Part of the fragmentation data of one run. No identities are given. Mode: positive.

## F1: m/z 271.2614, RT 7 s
56.9052:4 57.0823:4 59.0633:9 71.0887:9 83.0891:9 139.1071:4 145.1027:4 149.1419:4 159.1357:4 171.0907:4 174.9394:4 186.1619:4 187.1657:4 253.2169:9 271.2596:100

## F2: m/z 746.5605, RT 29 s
684.7684:15 702.7613:21 715.3194:6 715.7956:6 720.6650:6 721.4163:6 728.6827:6 728.7476:6 728.8162:6 729.0947:6 729.1901:6 729.5182:6 744.1456:6 744.2343:6 746.5565:100 746.5641:85

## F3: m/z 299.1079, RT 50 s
267.2698:20 299.1080:100

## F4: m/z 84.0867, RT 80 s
84.0420:10 84.0537:10 84.0809:100 84.0848:81

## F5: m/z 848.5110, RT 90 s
786.7416:8 787.0665:8 848.5024:100 848.5230:92

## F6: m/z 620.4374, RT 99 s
88.1148:2 516.1793:4 576.8994:7 603.3778:2 603.3952:4 603.4195:7 620.4331:100 620.4401:64

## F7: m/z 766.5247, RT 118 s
289.2572:5 477.4143:5 536.8528:5 660.8024:5 660.9985:5 662.1251:5 664.7635:5 685.2682:5 704.7297:5 704.8872:5 704.9247:5 705.0260:5 705.3187:5 766.5278:100

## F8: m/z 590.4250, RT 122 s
84.0823:6 335.2494:12 546.7778:12 573.4023:12 590.4297:100

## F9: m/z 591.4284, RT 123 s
168.1115:4 574.3836:9 591.4289:100

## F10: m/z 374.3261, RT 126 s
113.0931:5 155.0697:5 204.1843:5 255.2149:5 255.2262:10 255.2307:15 255.2352:10 258.1622:5 267.2279:5 289.0529:5 291.0887:5 291.1079:5 357.2119:10 374.3290:100

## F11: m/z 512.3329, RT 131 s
184.0684:8 258.1145:8 327.1985:8 427.0289:8 450.8798:8 452.2098:8 452.9462:8 453.3191:8 454.1980:8 460.1250:8 468.3719:8 471.1064:8 477.3955:8 494.7673:8 495.3961:16 512.3313:100

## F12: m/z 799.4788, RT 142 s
104.1063:11 799.4749:100 799.4869:78

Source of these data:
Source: Homo sapiens
Preparation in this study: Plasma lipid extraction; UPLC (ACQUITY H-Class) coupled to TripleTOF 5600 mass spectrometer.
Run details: clinical group: cervical intraepithelial neoplasia grade 1; material: plasma
Dataset: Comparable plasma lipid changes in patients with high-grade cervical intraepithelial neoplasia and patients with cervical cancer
